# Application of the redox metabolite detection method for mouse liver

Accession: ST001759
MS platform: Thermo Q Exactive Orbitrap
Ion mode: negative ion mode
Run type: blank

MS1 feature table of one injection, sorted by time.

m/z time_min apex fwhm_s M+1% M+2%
178.096 1.09 1.8e4 15 - -
138.971 1.09 1.6e4 6 - -
128.997 1.09 1.6e4 15 - -
119.050 1.11 3.6e4 26 - -
191.129 1.11 3.2e4 20 - -
186.158 1.11 2.8e4 71 - -
252.073 1.11 2.6e4 24 - -
94.978 1.11 2.6e4 11 - -
72.970 1.11 2.1e4 6 - -
192.103 1.11 2.0e4 8 - -
269.139 1.11 1.6e4 9 - -
241.181 1.11 1.6e4 8 - -
108.021 1.11 1.6e4 11 - -
183.968 1.14 1.6e4 9 - -
169.098 1.16 3.8e4 184 - -
205.867 1.16 2.2e4 9 - -
162.020 1.16 1.9e4 11 - -
395.390 1.16 1.6e4 9 - -
496.274 1.18 2.9e4 4 - -
512.269 1.18 2.0e4 3 - -
478.263 1.18 1.7e4 6 - -
624.972 1.19 9.1e4 3 - -
524.975 1.19 9.1e4 3 - -
125.900 1.19 7.6e4 11 - -
130.087 1.19 4.2e4 177 - -
167.038 1.19 2.8e4 11 - -
424.982 1.19 2.8e4 5 - -
124.040 1.19 2.7e4 106 - -
94.030 1.19 2.3e4 44 - -
206.163 1.19 2.3e4 12 - -
214.189 1.19 2.3e4 8 - -
257.982 1.19 2.2e4 5 - -
102.064 1.19 2.1e4 17 - -
277.217 1.19 2.1e4 3 - -
122.036 1.19 1.9e4 12 - -
381.374 1.19 1.8e4 8 - -
248.080 1.21 6.2e4 4 - -
421.227 1.21 2.9e4 6 - -
485.134 1.21 2.6e4 9 - -
144.975 1.21 2.5e4 23 - -
